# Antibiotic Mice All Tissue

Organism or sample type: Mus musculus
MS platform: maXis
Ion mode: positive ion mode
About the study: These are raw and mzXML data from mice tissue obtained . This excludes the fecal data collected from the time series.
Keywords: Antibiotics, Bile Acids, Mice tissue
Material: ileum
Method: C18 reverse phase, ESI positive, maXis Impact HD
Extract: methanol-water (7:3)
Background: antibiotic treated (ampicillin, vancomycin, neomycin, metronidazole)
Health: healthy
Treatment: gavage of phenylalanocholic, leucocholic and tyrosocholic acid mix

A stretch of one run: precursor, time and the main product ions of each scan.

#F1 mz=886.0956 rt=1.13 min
168.075;5.5
175.114;10.5
204.079;9.2
265.081;100.0
266.082;15.3
267.087;10.0
366.130;6.8
387.113;6.2
429.277;8.0
554.198;6.4
556.077;5.5
613.644;6.7
622.026;6.2
644.020;35.2
645.026;6.8
755.675;5.8

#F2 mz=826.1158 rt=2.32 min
146.060;5.9
188.018;5.3
188.071;56.4
188.124;2.1
189.075;9.8
205.097;21.6
206.100;3.1
621.836;5.5
621.944;13.2
622.032;100.0
622.122;14.7
622.944;2.7
623.037;13.7
623.119;2.4
624.036;3.8

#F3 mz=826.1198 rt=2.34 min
159.090;2.1
188.068;51.5
189.071;4.6
205.095;23.0
206.100;2.2
622.024;100.0
622.950;2.0
623.025;12.3
624.034;3.1

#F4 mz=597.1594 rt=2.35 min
97.029;39.8
132.100;6.3
136.062;100.0
152.056;89.2
185.089;6.4
186.087;6.7
188.072;18.9
194.091;6.7
225.123;6.1
231.095;6.7
232.089;8.4
244.118;6.1
250.090;9.2
268.103;30.7
330.061;7.4
348.068;29.5
350.088;6.1
388.173;6.7
462.101;30.2
544.999;6.8
545.268;5.9
558.242;6.0

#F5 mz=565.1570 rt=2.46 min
81.035;5.3
88.042;2.5
120.080;4.1
130.082;2.8
136.028;10.1
136.061;100.0
157.058;2.6
159.113;3.4
161.075;2.5
173.125;2.8
175.113;2.7
181.096;2.5
184.071;3.3
188.056;3.0
214.014;3.0
214.079;2.4
217.096;4.4
245.093;2.4
332.073;11.3
345.153;3.0
383.190;2.4
402.222;2.8

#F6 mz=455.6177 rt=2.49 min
81.043;10.0
135.039;6.9
136.063;42.2
137.062;7.4
147.059;7.3
147.104;7.5
152.001;10.0
152.031;14.3
152.055;100.0
153.067;7.8
159.080;7.0
176.012;7.0
183.072;6.8
198.083;8.9
213.120;11.2
216.083;15.3
230.088;8.4
243.090;6.7
258.115;9.8
325.097;14.2
327.159;6.6
329.135;6.7

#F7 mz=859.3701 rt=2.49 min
138.050;6.8
152.054;10.9
163.029;7.8
163.056;67.9
164.066;9.5
173.083;8.5
204.084;100.0
205.086;20.9
215.064;8.6
237.116;10.3
274.083;25.1
292.104;15.9
325.111;12.9
366.139;56.6
367.139;16.9
431.214;8.4
528.185;22.3
533.261;10.2
690.236;10.2
704.335;32.1
705.333;11.5
779.309;6.7

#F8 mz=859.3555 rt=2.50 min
126.055;9.1
138.056;7.8
145.047;15.3
152.055;9.0
163.057;33.9
168.064;20.5
173.091;22.4
187.077;6.1
204.084;100.0
205.089;13.5
274.087;9.0
274.140;8.6
325.114;12.4
366.143;32.7
454.218;7.0
501.264;9.5
528.198;23.7
532.247;7.6
535.746;5.4
690.255;7.8
704.345;34.3
705.354;30.7

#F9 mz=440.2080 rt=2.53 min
110.071;6.9
120.079;2.7
129.100;2.9
136.060;100.0
137.060;9.0
143.117;11.4
152.054;22.5
156.075;3.2
171.118;2.9
177.049;6.3
199.108;2.9
216.083;12.7
217.113;10.9
227.097;6.0
240.130;4.0
245.116;3.7
249.102;2.7
267.103;4.3
270.140;2.8
332.067;5.9
354.167;3.2
356.137;4.7

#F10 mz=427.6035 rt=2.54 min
98.038;6.1
112.053;12.3
126.067;6.5
136.063;100.0
137.044;5.7
141.101;6.1
144.064;12.9
187.996;5.8
200.043;8.4
206.068;5.5
216.069;12.5
216.088;10.2
223.067;6.9
223.097;20.6
224.108;10.7
240.095;8.2
246.016;5.9
246.060;9.5
292.086;7.7
383.174;6.4
425.213;9.9
425.250;13.1

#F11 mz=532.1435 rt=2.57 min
86.095;7.1
112.026;11.8
112.052;100.0
113.052;6.8
152.062;5.5
157.135;9.8
159.076;5.0
162.060;7.9
173.136;4.7
185.088;8.0
185.124;7.6
189.088;5.2
209.095;10.6
215.136;9.6
224.110;5.5
225.087;6.6
228.094;4.8
236.076;4.5
244.093;4.6
244.128;5.8
314.129;4.4
342.129;5.6

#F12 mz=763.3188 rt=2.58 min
126.058;10.7
127.039;13.0
136.061;12.5
138.055;14.0
145.048;18.0
163.059;37.8
168.066;29.2
173.090;39.3
174.094;11.3
186.072;10.8
204.085;100.0
216.082;10.6
329.172;12.5
332.145;16.2
366.138;23.9
367.120;14.2
429.207;10.6
501.263;10.1
532.257;10.6
622.022;18.6
704.330;27.9
705.321;13.7

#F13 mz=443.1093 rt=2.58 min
102.056;9.0
110.074;15.1
127.049;9.6
127.072;10.8
136.061;71.0
141.100;16.2
143.113;9.8
152.055;100.0
173.129;16.6
185.090;8.7
187.105;11.7
197.129;15.3
198.089;9.4
198.123;13.4
199.108;17.1
202.081;9.8
213.081;20.5
215.132;10.8
216.096;11.8
218.118;10.4
229.156;14.2
317.126;9.8

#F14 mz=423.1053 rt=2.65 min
84.080;5.0
112.050;36.5
120.077;12.6
126.065;5.1
127.047;5.3
128.067;6.6
132.101;4.5
136.062;100.0
137.064;7.3
145.097;6.5
147.113;8.8
173.125;4.7
175.118;5.2
192.078;7.9
201.125;4.7
213.118;5.8
216.088;5.6
223.102;11.6
244.096;7.6
244.134;5.2
251.105;6.4
389.158;7.0

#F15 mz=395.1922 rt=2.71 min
86.061;3.6
96.045;4.8
103.055;4.3
113.072;7.7
118.065;4.4
120.081;100.0
121.084;8.6
130.095;7.9
131.079;5.6
144.084;5.2
146.061;13.8
166.089;6.4
172.077;4.6
177.106;3.8
185.055;3.7
186.093;4.5
188.071;27.9
189.074;5.5
191.126;3.6
199.084;11.0
230.135;5.2
309.183;5.0

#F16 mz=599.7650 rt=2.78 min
136.075;100.0
137.079;5.4
161.054;4.5
175.073;11.1
188.073;4.5
203.064;10.8
205.099;4.5
213.121;6.6
235.140;11.9
258.098;4.7
263.135;5.4
338.140;6.6
348.120;41.0
349.120;10.1
362.194;9.7
366.129;24.9
367.134;15.9
407.232;7.5
433.238;7.0
465.196;8.5
486.220;4.1
562.272;4.9

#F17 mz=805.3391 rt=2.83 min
129.102;82.6
130.105;9.3
187.105;8.7
204.089;14.0
213.086;13.1
214.096;14.1
217.083;8.6
217.117;15.7
221.093;15.2
226.112;23.8
244.131;50.0
259.093;8.9
337.148;14.6
344.124;13.8
345.140;8.9
355.166;17.7
373.174;19.8
433.174;38.6
447.098;9.2
588.236;9.8
716.288;8.2
805.337;100.0

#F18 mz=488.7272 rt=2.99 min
116.072;5.9
120.081;100.0
121.083;8.3
129.063;6.6
177.103;20.4
187.107;20.0
191.119;12.1
203.105;6.2
205.097;7.2
215.083;7.4
215.135;10.6
217.119;10.0
219.108;6.0
229.114;11.6
242.148;6.3
243.126;6.0
255.142;16.9
272.165;6.2
276.133;24.8
277.137;7.1
343.208;18.0
458.232;7.7

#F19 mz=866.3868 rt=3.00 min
199.106;9.3
200.142;6.5
204.088;16.1
240.092;11.4
246.093;6.1
258.114;8.2
262.140;8.4
294.101;10.1
305.188;6.7
317.129;6.3
329.147;37.7
363.151;8.3
409.209;16.7
410.222;12.7
430.199;8.4
437.199;6.3
458.200;7.2
463.176;8.0
476.209;6.4
506.232;7.2
572.101;7.4
866.390;100.0

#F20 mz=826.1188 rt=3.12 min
188.069;51.2
189.076;4.7
190.076;2.2
204.083;2.5
205.096;25.8
207.099;2.1
334.141;2.7
621.900;2.5
622.028;100.0
623.035;15.3
624.030;2.5

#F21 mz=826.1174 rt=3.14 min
146.059;2.1
159.096;2.9
188.070;51.8
189.071;6.3
205.095;23.4
622.028;100.0
623.029;11.7

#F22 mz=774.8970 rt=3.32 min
205.093;8.2
229.139;7.3
240.131;35.2
311.172;8.3
316.117;6.1
342.129;30.9
343.124;8.5
360.141;22.8
395.176;6.9
408.214;7.0
413.171;100.0
414.169;14.2
431.176;63.4
432.182;9.9
472.284;9.6
528.234;6.2
558.279;6.1
573.291;8.6
640.357;7.2
641.366;6.9
670.309;8.1
671.318;6.5

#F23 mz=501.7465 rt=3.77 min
102.056;7.3
129.101;9.2
147.113;9.9
175.119;9.8
181.059;13.5
199.070;6.9
200.138;9.1
201.085;6.9
201.123;8.7
215.137;7.4
217.081;66.7
218.085;7.8
243.133;7.2
244.091;7.5
245.076;100.0
246.084;8.1
251.135;8.5
255.065;29.9
288.199;8.2
315.129;6.6
345.222;9.1
416.259;13.6

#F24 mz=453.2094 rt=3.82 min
110.080;7.0
120.084;52.0
129.107;6.9
136.077;10.6
147.117;11.9
175.125;23.2
177.106;100.0
178.106;15.2
201.126;11.5
205.099;53.3
215.139;6.0
227.108;7.0
228.137;5.9
233.164;9.8
244.099;8.4
244.163;7.5
255.148;32.6
261.159;9.3
272.176;9.4
301.191;7.7
326.187;6.4
343.212;33.9

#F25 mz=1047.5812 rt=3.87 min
337.246;6.5
460.251;14.1
462.262;28.6
463.266;8.5
478.257;32.0
479.260;14.3
480.276;100.0
481.280;22.1
482.274;12.1
494.256;12.2
496.270;51.7
497.276;10.2
498.282;20.0
499.284;10.8
512.253;10.8
514.278;35.0
515.289;19.2
516.296;19.4
530.278;7.3
532.291;23.9
533.297;7.4
538.273;7.6

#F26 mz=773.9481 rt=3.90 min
126.023;2.6
337.251;2.3
355.263;2.5
462.266;18.5
463.269;5.7
480.276;100.0
481.279;29.9
482.277;8.5
483.277;2.1
498.286;21.0
499.291;7.0
500.287;2.2
516.296;9.3
517.300;3.5

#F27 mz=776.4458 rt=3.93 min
126.022;4.2
337.251;3.0
355.263;2.2
462.267;20.0
463.270;7.4
464.269;2.0
480.277;100.0
481.281;29.0
482.278;8.7
498.288;21.3
499.293;6.8
516.299;7.1
517.307;2.5

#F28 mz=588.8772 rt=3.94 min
116.068;4.7
126.022;44.1
146.165;100.0
147.166;10.3
157.137;13.9
185.108;7.5
199.152;7.0
204.131;6.0
251.143;5.9
319.232;5.1
337.248;8.0
338.257;7.7
356.276;4.7
360.198;6.9
383.214;4.8
462.266;34.2
463.259;7.2
464.278;4.7
480.272;39.5
481.285;25.0
498.295;9.4
518.286;5.7

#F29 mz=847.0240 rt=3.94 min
129.143;4.4
146.166;45.3
147.170;4.4
229.154;5.3
328.222;10.0
330.229;5.7
332.210;9.9
334.196;4.3
462.267;14.0
480.275;100.0
481.289;22.1
482.263;6.9
498.239;6.8
498.287;32.3
499.288;6.7
516.304;12.8
657.322;5.7
658.379;5.3
660.337;6.3
660.380;4.6
661.463;16.2
664.359;5.2

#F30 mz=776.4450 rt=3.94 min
126.021;4.6
337.250;3.3
355.259;2.8
462.262;22.3
463.266;6.6
480.273;100.0
481.276;31.3
482.273;9.1
498.284;20.7
499.287;7.0
516.294;7.7
517.295;2.1

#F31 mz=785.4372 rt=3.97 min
126.020;9.1
143.112;4.9
215.137;8.7
337.242;6.6
355.249;4.7
418.206;5.4
462.266;29.0
463.287;5.1
480.183;6.7
480.275;100.0
481.277;31.6
482.279;14.3
498.285;23.4
499.290;11.9
500.284;4.7
516.303;18.1
517.302;5.2
532.296;5.4
534.329;8.9
538.280;31.6
539.279;10.5
540.276;10.8

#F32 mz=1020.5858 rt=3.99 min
200.129;4.2
480.277;49.4
481.277;5.7
484.275;3.5
485.210;3.5
488.260;4.6
489.276;5.7
492.259;6.0
493.279;100.0
493.354;3.9
494.283;24.4
495.267;6.6
498.286;15.5
499.278;5.0
502.288;10.2
504.243;4.5
504.315;4.2
516.290;19.4
517.313;3.9
522.188;4.2
759.936;4.5
760.301;4.1

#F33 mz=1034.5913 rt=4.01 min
126.022;3.5
337.251;2.5
355.262;2.2
462.266;21.1
463.269;6.7
464.268;2.1
480.277;100.0
481.280;31.3
482.278;9.4
498.287;21.5
499.291;6.0
500.288;2.2
516.297;6.5
1031.590;5.2
1032.596;3.2

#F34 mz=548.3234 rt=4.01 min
185.091;8.5
199.180;100.0
200.187;11.4
201.123;11.8
203.108;13.6
211.143;7.6
215.143;6.7
227.176;51.1
231.096;27.7
244.167;27.0
259.163;17.6
263.138;19.4
287.161;23.1
298.188;11.0
325.190;19.0
328.228;10.5
337.255;6.4
358.211;15.6
361.217;8.3
396.227;6.9
397.219;10.5
462.261;8.3

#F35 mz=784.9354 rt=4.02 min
126.033;3.9
319.246;4.2
462.268;27.0
463.271;8.3
480.274;100.0
481.277;35.0
482.276;9.1
483.266;4.5
498.292;40.6
499.288;10.0
502.259;6.0
516.294;11.3
517.299;7.0
518.304;5.0
520.286;5.6
533.313;6.4
534.342;5.8
536.277;5.4
538.281;64.0
539.216;3.9
539.281;11.9
540.280;7.5

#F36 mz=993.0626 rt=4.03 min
352.081;2.1
370.164;2.3
433.268;3.4
438.151;4.6
438.240;100.0
439.244;35.2
440.245;5.3
440.321;2.3
441.253;3.2
441.317;2.8
462.283;2.6
480.184;4.7
480.276;36.2
481.280;8.6
482.288;4.2
498.292;18.1
499.287;4.2
516.305;10.1
517.298;2.2

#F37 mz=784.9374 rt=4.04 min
319.237;4.4
337.247;4.8
355.269;5.0
462.274;20.6
463.272;7.8
464.267;4.2
480.274;100.0
481.276;27.4
482.275;12.3
484.231;3.6
498.295;30.0
499.290;6.6
515.270;3.6
516.294;20.9
520.261;6.6
521.690;3.6
533.307;4.3
536.280;6.1
538.280;52.8
539.280;17.8
540.270;6.7
540.298;6.3

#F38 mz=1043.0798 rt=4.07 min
462.265;12.8
480.278;100.0
481.283;32.2
482.270;22.4
498.288;23.9
499.299;16.4
514.286;15.8
516.226;9.1
516.308;32.5
517.313;14.7
530.322;10.9
533.320;9.7
538.289;35.9
539.289;27.0
541.281;9.6
545.332;10.5
1031.590;69.2
1032.413;10.4
1032.468;9.1
1032.602;36.9
1033.603;20.5
1033.646;21.1

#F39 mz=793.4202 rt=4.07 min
109.030;5.5
126.019;8.2
128.017;4.6
229.153;7.5
230.120;4.8
242.148;6.1
279.164;5.0
280.155;5.6
370.119;4.9
375.204;5.2
426.234;5.2
462.146;5.1
462.268;25.9
463.261;11.3
480.280;100.0
481.273;23.3
482.280;7.1
483.280;7.3
498.286;11.8
499.321;6.2
516.305;6.0
557.263;7.0

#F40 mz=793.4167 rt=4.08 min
126.019;5.7
136.075;4.8
207.056;4.1
279.173;4.1
280.154;6.7
329.149;4.4
355.256;4.4
373.201;4.1
428.257;5.1
462.263;20.6
463.250;10.4
480.273;100.0
481.289;15.9
482.274;14.0
498.286;6.8
499.289;5.4
500.204;5.1
516.297;4.1
538.282;5.1
551.315;4.4
557.263;4.0
560.310;4.7

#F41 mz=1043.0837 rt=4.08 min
462.265;7.2
480.274;100.0
481.280;30.2
482.280;15.3
498.282;33.1
499.295;21.1
500.297;7.4
514.293;6.2
516.290;27.1
517.295;18.1
530.292;5.8
530.337;6.9
532.288;8.8
533.302;6.6
538.279;60.4
539.288;7.4
540.284;6.9
1031.482;7.4
1031.583;53.4
1032.605;37.5
1033.578;17.7
1034.575;12.7

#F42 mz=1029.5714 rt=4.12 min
126.022;3.2
337.254;2.2
355.262;2.1
462.266;21.8
463.270;5.5
480.277;100.0
481.281;26.4
482.278;5.3
496.273;5.9
498.288;23.4
499.291;5.1
516.299;6.2

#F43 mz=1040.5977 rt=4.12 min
462.260;10.9
480.280;100.0
481.278;26.4
482.277;14.0
496.270;8.1
498.276;48.7
499.299;20.4
500.287;9.0
501.299;8.3
514.289;9.9
516.292;29.1
517.300;10.6
532.296;37.4
533.288;8.3
538.277;53.3
539.264;8.4
539.305;7.4
1031.590;77.2
1032.593;42.8
1033.594;17.8
1034.586;7.9
1035.612;9.7

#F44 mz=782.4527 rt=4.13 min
126.015;4.3
460.250;6.4
461.261;5.0
462.265;22.6
478.260;8.9
479.259;5.6
480.279;100.0
481.279;30.4
482.282;7.1
496.247;4.1
496.293;4.1
497.261;4.5
498.287;30.1
499.288;5.2
514.288;14.1
516.302;12.2
532.307;5.8
533.305;5.0
536.275;5.3
538.276;37.1
539.278;11.1
663.382;4.0

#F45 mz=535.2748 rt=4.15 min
126.027;48.5
148.005;33.2
185.167;12.8
187.108;13.2
208.067;17.5
213.164;17.3
263.140;13.0
335.237;44.0
337.260;25.5
355.266;28.5
455.238;12.9
460.258;56.7
461.259;40.1
462.272;48.2
463.278;13.7
478.262;70.4
479.270;32.0
480.280;100.0
481.291;39.1
502.267;38.8
518.229;19.8
520.273;31.5

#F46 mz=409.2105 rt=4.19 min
102.052;12.7
110.072;30.5
129.102;45.1
130.086;17.2
136.078;15.0
145.026;12.2
147.043;35.6
147.115;23.6
167.045;13.8
173.134;19.0
175.118;15.4
177.055;100.0
201.123;33.6
215.136;16.7
229.119;15.2
235.079;24.2
235.141;25.7
252.101;12.5
260.197;15.9
343.154;15.2
347.221;17.6
365.190;12.9

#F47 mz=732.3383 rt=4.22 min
120.081;20.6
129.105;11.7
147.113;15.6
187.113;7.2
235.113;8.8
261.120;12.1
273.156;8.2
276.159;8.1
348.152;8.6
363.183;15.1
428.258;10.2
462.256;12.6
472.759;17.5
473.276;7.9
473.798;12.1
475.278;8.2
476.260;7.8
478.272;14.0
480.279;26.4
481.275;8.1
496.273;16.1
732.336;100.0

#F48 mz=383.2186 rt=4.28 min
86.099;13.8
104.053;17.1
110.070;11.9
119.047;10.0
120.079;30.5
129.101;12.0
130.085;10.3
147.043;100.0
147.114;15.4
148.046;8.1
149.074;11.7
175.117;14.0
214.154;16.7
218.116;12.1
219.149;12.6
233.157;7.1
235.144;38.9
236.147;8.3
243.076;10.7
246.180;7.9
260.106;12.6
261.152;7.5

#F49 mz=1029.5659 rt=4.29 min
335.231;4.2
460.251;12.3
461.256;5.1
462.265;28.8
463.270;5.7
464.267;2.1
478.260;30.8
479.266;8.5
480.276;36.1
481.276;7.9
496.166;2.1
496.270;100.0
497.273;30.4
498.284;26.8
499.289;7.1
512.267;4.2
514.280;19.7
515.285;6.1
516.296;3.4
517.300;2.7
520.270;2.2
1011.563;2.7

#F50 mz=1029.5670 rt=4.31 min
337.250;5.2
460.250;5.0
462.264;100.0
463.268;24.1
464.272;7.5
478.259;11.9
479.264;2.4
480.275;93.2
481.278;24.8
482.277;5.3
496.269;18.6
497.271;5.6
498.286;95.2
499.289;21.6
500.285;6.9
514.282;12.4
515.285;3.3
516.296;51.0
517.299;12.9
518.298;3.7
1013.567;2.3
1029.575;3.6

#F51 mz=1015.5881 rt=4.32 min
337.250;8.8
338.252;2.1
462.266;100.0
463.268;27.0
464.273;14.4
465.279;3.6
478.260;3.7
480.276;67.3
481.279;22.2
482.279;8.1
496.273;3.4
497.267;2.1
498.286;63.6
499.290;15.1
500.294;5.1
516.295;20.8
517.299;7.9
1015.588;2.9

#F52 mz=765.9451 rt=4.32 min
319.238;2.1
337.251;7.8
338.257;3.1
460.248;2.5
462.264;100.0
463.268;31.2
464.276;17.3
465.278;3.9
478.272;2.2
480.275;77.3
481.276;20.5
482.283;8.3
483.288;2.9
498.285;66.4
499.289;22.9
500.284;9.7
501.280;2.6
516.298;37.5
517.300;10.8
518.298;5.1

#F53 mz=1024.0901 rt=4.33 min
462.266;13.4
463.265;11.0
464.273;4.3
465.252;3.2
480.276;41.7
481.275;9.0
482.286;3.8
496.267;9.7
498.284;76.0
499.232;3.8
499.287;19.2
500.288;12.0
501.287;4.5
516.295;100.0
517.298;31.2
518.295;8.4
1011.574;3.3
1013.581;7.5
1014.583;4.3
1015.587;29.7
1016.598;22.2
1017.596;8.6

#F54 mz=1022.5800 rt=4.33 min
462.261;42.8
463.264;8.6
464.266;9.4
480.275;50.4
481.278;22.1
482.270;10.9
496.271;11.7
498.287;96.8
499.290;34.3
500.282;15.1
501.289;6.6
516.294;100.0
517.302;34.4
518.304;23.2
519.316;3.8
1013.619;6.2
1014.563;4.0
1015.587;34.3
1016.591;18.4
1017.591;13.1
1018.599;8.4
1019.565;4.6

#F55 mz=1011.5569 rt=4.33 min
227.144;2.1
337.250;7.7
338.264;2.9
462.262;100.0
463.269;16.9
464.272;5.6
473.297;2.1
478.256;2.5
480.276;56.3
481.287;12.8
482.270;3.1
496.270;4.4
497.245;2.2
498.283;43.6
499.255;3.3
499.294;9.6
500.295;3.7
516.297;15.2
517.303;3.4

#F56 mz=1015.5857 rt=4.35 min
320.259;2.8
337.254;9.9
338.254;6.4
352.166;2.8
462.174;9.4
462.263;100.0
463.268;29.4
464.267;9.3
480.223;6.4
480.272;65.8
481.280;22.5
482.275;6.9
498.283;63.4
499.295;17.2
500.291;8.3
516.200;3.4
516.232;6.0
516.299;24.0
517.297;7.0
518.302;5.9
997.513;3.6
1015.589;3.8

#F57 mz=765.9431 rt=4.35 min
337.252;17.1
338.257;4.9
462.221;15.3
462.268;100.0
463.270;34.3
463.311;9.6
464.270;8.5
464.313;5.2
467.320;4.8
480.200;5.4
480.277;40.4
481.175;10.1
481.286;22.1
482.286;9.1
498.185;9.7
498.288;45.7
499.221;5.1
499.300;43.0
500.301;10.1
516.309;22.7
517.305;10.9
518.305;7.2

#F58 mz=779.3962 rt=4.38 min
265.115;5.0
337.247;19.3
338.252;12.6
462.212;7.8
462.264;100.0
463.270;92.0
464.264;56.1
465.264;24.2
466.267;5.3
480.275;62.2
481.281;39.4
482.280;28.1
483.254;5.5
498.284;51.8
499.289;28.1
500.290;27.4
501.288;10.5
502.296;5.3
516.290;14.8
517.296;23.1
518.299;12.8
538.272;5.1

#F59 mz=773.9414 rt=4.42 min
337.255;8.0
338.259;2.1
462.268;100.0
463.271;26.7
464.270;8.1
465.268;2.1
480.278;74.2
481.283;22.4
482.281;7.1
498.289;65.9
499.293;21.1
500.291;6.7
516.300;41.0
517.303;11.7
518.301;3.7

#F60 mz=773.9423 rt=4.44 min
337.249;9.7
338.251;2.6
462.264;100.0
463.268;30.2
464.264;8.2
480.274;66.7
481.277;19.5
482.276;5.5
498.285;59.6
499.288;16.8
500.287;5.8
516.296;31.1
517.299;8.5
518.298;2.7

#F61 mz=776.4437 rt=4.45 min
337.250;10.6
338.256;3.4
462.264;100.0
463.268;27.3
464.266;8.3
480.274;71.7
481.278;21.9
482.276;7.2
498.285;62.2
499.288;18.2
500.286;6.4
516.296;33.5
517.300;10.0
518.298;3.4

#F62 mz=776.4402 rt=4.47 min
337.247;10.2
338.252;3.0
462.150;2.3
462.263;100.0
463.266;31.4
464.264;9.1
480.273;71.8
481.277;22.1
482.275;7.1
498.284;66.0
499.231;2.2
499.287;17.9
500.286;6.4
516.294;34.9
517.298;11.4
518.294;3.4

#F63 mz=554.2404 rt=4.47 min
86.097;14.4
104.051;5.4
183.143;8.2
184.064;5.9
187.144;16.9
189.107;5.9
199.174;6.3
211.143;20.7
213.080;9.2
229.151;6.9
231.116;5.8
259.103;6.0
269.144;6.1
281.147;8.0
301.114;9.0
344.123;7.0
462.274;8.2
474.236;5.9
500.229;6.7
518.218;6.1
536.221;19.2
554.241;100.0
